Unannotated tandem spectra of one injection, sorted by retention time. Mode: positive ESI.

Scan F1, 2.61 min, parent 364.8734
(70.069,17) / (80.065,15) / (84.078,16) / (86.057,16) / (110.122,15) / (111.088,17) / (120.079,17) / (129.101,53) / (139.088,17) / (147.110,21) / (169.098,18) / (176.054,18) / (196.994,16) / (199.107,27) / (226.155,24) / (227.099,28) / (244.165,100) / (297.192,24) / (312.090,17) / (315.204,24) / (318.681,19) / (324.169,16)

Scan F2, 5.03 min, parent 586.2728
(110.070,17) / (120.099,16) / (121.097,15) / (152.105,17) / (215.033,13) / (233.096,13) / (235.110,12) / (239.132,14) / (253.089,15) / (282.143,17) / (353.235,13) / (369.257,14) / (379.019,13) / (397.220,15) / (412.283,25) / (422.363,13) / (430.202,14) / (465.171,14) / (486.872,14) / (488.300,100) / (489.299,23) / (494.074,13)

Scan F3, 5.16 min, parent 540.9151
(153.000,34) / (154.001,6) / (182.069,8) / (200.953,13) / (202.950,12) / (210.066,30) / (211.073,6) / (299.107,5) / (352.949,79) / (353.952,13) / (354.946,100) / (355.946,15) / (379.033,83) / (380.035,19) / (381.031,79) / (381.073,7) / (382.035,19) / (444.923,10) / (445.928,5) / (459.950,6) / (538.915,21) / (540.915,53)

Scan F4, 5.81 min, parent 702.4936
(110.070,12) / (184.067,11) / (215.132,13) / (219.101,11) / (256.821,12) / (279.153,13) / (279.269,12) / (285.008,15) / (288.289,100) / (289.290,11) / (290.305,10) / (326.910,11) / (340.178,11) / (373.202,12) / (385.069,11) / (417.032,14) / (417.110,12) / (437.183,10) / (438.933,11) / (457.367,14) / (657.395,10) / (662.742,11)

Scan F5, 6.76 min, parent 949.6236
(104.104,11) / (184.069,4) / (259.066,6) / (296.296,4) / (366.149,5) / (421.346,4) / (454.289,5) / (471.680,6) / (476.272,6) / (478.328,6) / (496.340,100) / (497.342,16) / (497.401,5) / (498.256,19) / (498.354,9) / (499.265,6) / (518.315,7) / (518.348,4) / (544.344,4) / (613.502,5) / (616.277,4) / (737.135,4)

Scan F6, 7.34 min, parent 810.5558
(89.056,14) / (133.085,33) / (177.111,26) / (184.072,100) / (185.074,21) / (269.173,15) / (334.249,15) / (339.286,26) / (341.305,44) / (373.862,15) / (407.959,15) / (440.298,15) / (461.258,20) / (462.292,13) / (510.758,16) / (526.290,14) / (532.095,13) / (551.494,28) / (584.088,14) / (625.515,13) / (692.277,17) / (793.537,14)

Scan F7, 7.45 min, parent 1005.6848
(104.103,13) / (168.060,5) / (247.100,4) / (258.116,4) / (286.060,4) / (313.222,4) / (365.239,5) / (386.135,5) / (407.094,5) / (464.310,4) / (478.057,5) / (493.933,4) / (524.371,100) / (525.376,27) / (526.289,15) / (526.370,10) / (526.471,5) / (546.362,4) / (547.343,4) / (547.371,5) / (843.364,5) / (1001.849,5)

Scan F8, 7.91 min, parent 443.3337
(93.068,11) / (112.026,9) / (122.059,16) / (123.117,11) / (128.101,12) / (132.098,11) / (147.113,10) / (161.131,12) / (178.093,13) / (207.171,10) / (216.156,12) / (242.174,10) / (250.061,10) / (261.128,16) / (283.205,12) / (303.109,11) / (305.283,11) / (312.283,11) / (331.243,10) / (338.386,13) / (425.312,11) / (443.335,100)

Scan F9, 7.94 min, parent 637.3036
(186.108,12) / (190.113,12) / (191.142,11) / (202.039,13) / (265.264,22) / (269.183,13) / (283.262,13) / (321.236,14) / (322.246,15) / (337.034,13) / (358.236,11) / (366.999,12) / (393.085,27) / (469.113,13) / (493.482,11) / (525.184,25) / (526.189,14) / (581.243,100) / (582.248,31) / (634.329,11) / (635.411,16) / (637.306,28)

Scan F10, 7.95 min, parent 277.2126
(106.079,13) / (114.087,11) / (119.084,8) / (121.028,21) / (142.155,9) / (149.021,100) / (149.060,12) / (149.133,10) / (150.024,21) / (150.976,7) / (151.075,16) / (191.142,11) / (219.050,7) / (219.171,11) / (233.196,10) / (251.135,6) / (251.923,10)

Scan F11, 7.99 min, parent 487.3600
(93.066,9) / (109.100,11) / (113.064,9) / (119.094,11) / (137.088,7) / (140.070,8) / (165.089,9) / (178.003,10) / (205.051,10) / (211.150,10) / (228.034,8) / (239.146,10) / (241.165,10) / (263.235,7) / (272.011,9) / (314.193,8) / (320.155,8) / (339.855,12) / (384.284,8) / (443.316,8) / (471.088,10) / (487.360,100)

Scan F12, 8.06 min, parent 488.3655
(107.081,35) / (112.096,34) / (118.086,39) / (120.075,36) / (127.073,35) / (179.143,30) / (188.036,37) / (206.131,30) / (207.094,34) / (225.959,30) / (243.182,45) / (245.267,30) / (267.162,41) / (278.227,32) / (345.249,30) / (361.166,30) / (383.343,31) / (395.013,30) / (410.309,33) / (434.385,32) / (472.415,35) / (488.362,100)

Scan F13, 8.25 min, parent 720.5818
(86.095,5) / (95.025,5) / (124.012,4) / (138.084,6) / (165.084,4) / (184.072,100) / (186.080,4) / (222.145,5) / (253.127,4) / (282.278,9) / (313.264,6) / (421.269,6) / (438.783,5) / (504.324,6) / (576.560,5) / (577.519,32) / (577.609,6) / (578.522,29) / (579.527,17) / (605.547,6) / (641.932,6) / (720.583,8)

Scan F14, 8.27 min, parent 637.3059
(113.073,10) / (186.008,11) / (191.105,9) / (202.045,9) / (239.050,17) / (283.273,10) / (304.259,10) / (306.248,10) / (320.309,10) / (337.026,46) / (337.106,12) / (359.259,13) / (393.085,45) / (409.332,10) / (469.125,14) / (525.183,44) / (526.189,22) / (581.245,100) / (582.248,30) / (583.248,22) / (633.453,12) / (637.305,47)

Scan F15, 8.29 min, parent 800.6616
(184.073,100) / (185.078,12) / (252.274,3) / (264.272,9) / (282.283,3) / (453.305,3) / (602.588,13) / (603.591,3) / (620.603,6) / (621.603,4) / (656.577,3) / (661.609,4) / (782.649,4)

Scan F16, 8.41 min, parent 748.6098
(81.067,3) / (131.138,3) / (184.073,100) / (185.073,5) / (186.077,9) / (204.086,7) / (244.271,3) / (282.271,4) / (308.294,4) / (377.272,4) / (421.297,3) / (423.327,4) / (604.535,4) / (605.549,16) / (606.553,11) / (630.623,3)

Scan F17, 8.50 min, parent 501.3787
(89.058,9) / (118.080,7) / (133.096,9) / (134.096,8) / (137.135,7) / (139.027,7) / (151.106,8) / (156.023,7) / (172.131,10) / (184.076,8) / (185.039,8) / (197.069,9) / (203.112,8) / (239.191,12) / (283.256,7) / (294.943,8) / (298.319,9) / (329.258,7) / (351.244,9) / (403.289,9) / (483.344,7) / (501.376,100)

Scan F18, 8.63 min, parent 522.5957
(104.068,6) / (132.105,9) / (135.080,8) / (138.042,8) / (140.065,7) / (169.005,6) / (169.028,6) / (184.073,11) / (187.173,8) / (194.158,7) / (205.125,7) / (222.112,6) / (225.159,7) / (283.159,6) / (301.051,7) / (329.275,7) / (375.282,7) / (383.352,6) / (410.236,7) / (438.299,6) / (510.943,7) / (522.597,100)

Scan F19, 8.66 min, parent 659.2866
(99.118,8) / (107.025,10) / (119.087,17) / (130.093,8) / (131.115,8) / (267.122,8) / (270.332,9) / (298.192,14) / (316.092,9) / (319.210,8) / (319.262,10) / (323.186,16) / (332.127,8) / (338.292,8) / (363.287,13) / (379.243,9) / (379.284,10) / (527.173,10) / (527.307,12) / (581.235,18) / (583.244,9) / (659.287,100)

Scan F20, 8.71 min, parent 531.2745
(83.045,9) / (91.052,9) / (107.083,8) / (111.045,13) / (119.084,100) / (120.086,21) / (125.090,8) / (129.053,9) / (132.114,8) / (133.065,12) / (136.083,10) / (145.103,8) / (177.097,8) / (179.103,8) / (261.111,8) / (263.122,11) / (319.117,8) / (357.247,8) / (365.287,8) / (379.356,9) / (397.210,8) / (529.396,14)

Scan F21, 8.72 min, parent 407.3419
(111.084,8) / (119.088,8) / (122.067,8) / (177.113,7) / (180.911,7) / (184.070,41) / (185.074,8) / (188.909,7) / (235.128,7) / (241.220,7) / (243.210,8) / (261.124,7) / (264.270,34) / (273.219,7) / (292.296,7) / (341.087,8) / (382.347,7) / (385.357,8) / (405.296,8) / (405.326,13) / (405.376,10) / (407.342,100)

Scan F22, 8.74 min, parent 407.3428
(91.054,16) / (95.083,12) / (119.029,13) / (119.088,13) / (137.093,14) / (149.021,13) / (152.068,15) / (163.014,16) / (175.072,13) / (182.084,22) / (182.116,20) / (184.072,72) / (186.076,13) / (188.153,13) / (196.097,16) / (220.982,13) / (251.084,15) / (259.113,14) / (331.280,16) / (380.960,13) / (405.319,13) / (407.341,100)

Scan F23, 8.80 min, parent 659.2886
(97.098,4) / (119.082,4) / (146.978,4) / (147.121,4) / (190.177,4) / (230.256,3) / (337.028,4) / (337.230,4) / (359.277,4) / (389.306,4) / (391.169,6) / (394.095,3) / (526.192,7) / (527.182,4) / (581.247,6) / (582.243,9) / (583.247,11) / (637.295,5) / (638.314,10) / (639.306,8) / (640.321,4) / (659.288,100)

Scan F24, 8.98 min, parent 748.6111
(184.072,100) / (185.074,5) / (186.077,4) / (204.089,4) / (577.521,4) / (604.543,7) / (605.550,13) / (606.556,11) / (746.607,3) / (746.662,3)

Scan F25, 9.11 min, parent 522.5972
(128.896,2) / (135.122,2) / (140.065,2) / (141.083,2) / (141.126,2) / (175.037,2) / (184.070,2) / (195.104,2) / (216.025,3) / (233.154,2) / (242.064,2) / (242.253,2) / (270.275,3) / (270.313,6) / (271.320,2) / (283.135,2) / (288.215,2) / (330.979,2) / (382.343,2) / (483.019,2) / (520.582,3) / (522.595,100)

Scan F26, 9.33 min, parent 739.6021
(87.097,12) / (132.096,13) / (133.087,12) / (156.075,12) / (164.006,13) / (165.014,12) / (175.093,12) / (184.072,100) / (185.075,23) / (219.171,27) / (264.265,35) / (381.295,56) / (382.304,19) / (466.544,17) / (566.421,17) / (599.507,16) / (603.536,27) / (684.495,13) / (697.473,13) / (699.252,12) / (735.574,16) / (736.571,16)

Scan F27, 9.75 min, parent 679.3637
(181.139,14) / (215.141,31) / (243.168,15) / (271.206,24) / (279.112,26) / (280.121,23) / (281.129,20) / (286.326,16) / (292.293,17) / (297.122,14) / (307.197,17) / (335.180,20) / (336.179,16) / (453.132,26) / (509.187,100) / (510.191,29) / (511.188,23) / (565.251,54) / (566.249,16) / (621.312,72) / (643.290,20) / (676.518,30)

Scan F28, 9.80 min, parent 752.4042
(86.093,21) / (127.059,11) / (130.156,20) / (132.101,46) / (184.074,100) / (286.307,12) / (335.171,11) / (336.173,12) / (339.293,12) / (361.275,11) / (391.799,10) / (403.808,10) / (467.526,10) / (494.590,11) / (509.189,21) / (565.241,12) / (566.241,15) / (611.463,10) / (621.309,41) / (622.313,20) / (694.514,20) / (748.630,11)

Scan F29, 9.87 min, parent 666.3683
(197.138,5) / (213.162,4) / (215.144,6) / (223.049,9) / (264.264,6) / (271.206,7) / (272.208,4) / (279.111,5) / (280.118,5) / (282.281,5) / (311.300,5) / (335.178,12) / (433.156,10) / (453.126,8) / (454.127,4) / (509.186,33) / (510.187,12) / (565.247,22) / (566.253,10) / (621.309,100) / (622.313,37) / (623.318,15)

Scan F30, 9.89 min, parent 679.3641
(161.132,6) / (215.142,8) / (223.050,27) / (271.208,21) / (272.207,7) / (279.114,31) / (280.117,18) / (335.177,47) / (336.186,8) / (453.124,21) / (509.187,100) / (510.188,23) / (511.199,9) / (565.248,57) / (566.250,16) / (621.309,73) / (622.313,30) / (623.317,8) / (643.294,30) / (675.516,8) / (676.525,11) / (677.646,6)

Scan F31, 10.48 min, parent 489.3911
(79.053,68) / (91.052,73) / (98.072,96) / (113.091,80) / (125.071,79) / (125.101,94) / (132.098,67) / (176.144,77) / (199.173,82) / (209.190,85) / (220.176,75) / (224.244,70) / (242.281,74) / (270.238,65) / (303.210,65) / (355.282,65) / (401.387,89) / (427.341,90) / (443.316,75) / (486.460,100) / (487.370,65) / (489.388,93)

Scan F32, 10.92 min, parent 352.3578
(105.071,11) / (107.058,10) / (109.104,14) / (112.075,13) / (123.082,10) / (126.129,10) / (130.082,10) / (131.054,9) / (137.131,10) / (138.056,11) / (147.060,12) / (173.134,9) / (191.176,11) / (199.137,11) / (230.139,9) / (231.104,10) / (242.166,10) / (293.140,11) / (296.161,11) / (297.235,9) / (309.237,12) / (352.359,100)

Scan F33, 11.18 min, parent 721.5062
(123.119,9) / (135.062,9) / (179.095,9) / (184.071,100) / (238.219,9) / (266.288,9) / (308.291,9) / (319.302,11) / (351.239,9) / (392.338,10) / (494.569,12) / (495.276,13) / (551.323,15) / (552.316,15) / (577.518,21) / (578.522,13) / (579.522,9) / (605.553,25) / (607.394,18) / (608.392,20) / (664.450,11) / (721.502,9)

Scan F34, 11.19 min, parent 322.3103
(83.089,12) / (91.065,11) / (95.083,11) / (109.108,10) / (111.067,14) / (112.945,11) / (120.040,12) / (129.075,13) / (139.109,11) / (152.117,14) / (161.068,12) / (166.128,14) / (196.129,15) / (199.119,12) / (210.088,15) / (215.131,10) / (223.141,10) / (229.188,10) / (249.094,12) / (253.990,14) / (269.114,13) / (322.311,100)

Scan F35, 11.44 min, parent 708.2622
(124.083,3) / (184.073,4) / (299.025,4) / (301.022,3) / (430.225,3) / (433.124,4) / (629.175,5) / (651.202,5) / (652.212,4) / (663.455,4) / (667.237,100) / (667.342,5) / (667.556,3) / (668.241,47) / (669.235,78) / (670.237,22) / (671.217,7) / (685.248,10) / (686.254,5) / (704.797,3) / (706.648,3) / (708.267,12)

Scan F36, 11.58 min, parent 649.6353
(123.120,11) / (158.148,15) / (197.248,12) / (229.193,13) / (235.168,11) / (252.269,23) / (253.273,17) / (253.295,11) / (257.138,11) / (262.253,18) / (264.268,100) / (265.273,26) / (282.281,46) / (324.335,11) / (339.292,17) / (426.398,13) / (536.568,12) / (587.530,17) / (633.638,16) / (646.630,13) / (647.459,28) / (647.557,34)

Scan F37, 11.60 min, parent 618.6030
(124.084,14) / (165.133,17) / (264.276,15) / (307.308,41) / (308.293,100) / (310.317,22) / (325.324,26) / (326.321,16) / (335.342,22) / (336.324,71) / (336.359,24) / (338.343,14) / (353.356,47) / (434.788,14) / (475.454,14) / (573.397,19) / (608.095,15) / (615.531,21) / (615.578,24) / (616.533,14) / (616.594,26) / (618.598,76)

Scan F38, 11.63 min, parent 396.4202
(89.073,8) / (101.065,7) / (114.121,7) / (116.107,8) / (130.997,6) / (134.105,7) / (141.091,7) / (172.166,7) / (189.161,7) / (200.200,10) / (222.222,7) / (228.230,7) / (256.275,6) / (284.295,8) / (291.234,6) / (351.299,6) / (379.252,6) / (379.313,8) / (381.388,7) / (394.133,6) / (394.344,9) / (396.419,100)

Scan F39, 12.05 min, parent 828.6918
(110.962,10) / (133.087,10) / (184.073,52) / (185.077,12) / (252.269,12) / (253.265,10) / (264.268,99) / (265.273,32) / (282.282,24) / (384.383,20) / (445.341,12) / (618.615,21) / (618.699,12) / (619.618,11) / (630.619,100) / (631.629,37) / (632.633,16) / (648.632,41) / (649.635,38) / (810.685,45) / (811.681,23) / (825.662,12)

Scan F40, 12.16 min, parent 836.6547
(86.096,13) / (97.099,11) / (184.072,60) / (185.070,26) / (204.107,10) / (207.020,12) / (214.110,12) / (227.207,10) / (283.256,12) / (305.315,12) / (379.162,14) / (413.383,12) / (503.325,11) / (551.520,12) / (577.527,15) / (578.512,11) / (610.610,11) / (697.687,11) / (776.588,16) / (833.475,11) / (834.497,10) / (836.659,100)

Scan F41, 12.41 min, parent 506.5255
(125.072,30) / (212.890,36) / (240.272,60) / (242.275,42) / (252.264,54) / (254.283,40) / (256.259,43) / (256.302,31) / (258.280,41) / (268.258,45) / (268.298,37) / (282.314,69) / (284.288,70) / (286.317,49) / (370.251,32) / (419.392,32) / (447.306,100) / (447.354,34) / (448.303,47) / (492.545,72) / (504.518,94) / (506.523,30)

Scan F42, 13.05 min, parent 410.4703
(95.106,10) / (101.065,12) / (105.030,10) / (113.106,12) / (116.049,12) / (122.107,14) / (135.120,10) / (153.121,10) / (165.117,11) / (172.083,12) / (179.143,12) / (205.091,10) / (209.185,13) / (213.092,12) / (242.280,11) / (243.281,12) / (258.282,10) / (262.258,13) / (306.921,10) / (392.299,10) / (395.407,12) / (410.470,100)

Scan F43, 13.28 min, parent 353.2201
(53.023,10) / (95.085,8) / (124.089,27) / (124.115,10) / (125.086,8) / (131.056,12) / (148.085,100) / (149.091,8) / (149.123,7) / (157.012,8) / (166.097,8) / (172.084,16) / (173.068,8) / (189.115,13) / (223.875,7) / (230.140,86) / (231.138,21) / (232.140,7) / (254.142,8) / (255.139,11) / (295.168,8) / (339.152,8)

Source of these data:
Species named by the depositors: Pseudomonas aeruginosa group
Instrument: maXis
Setting: pH 5
Material: sputum culture in artificial CF medium
Health: cystic fibrosis
Dataset: WinCF pH Experiments
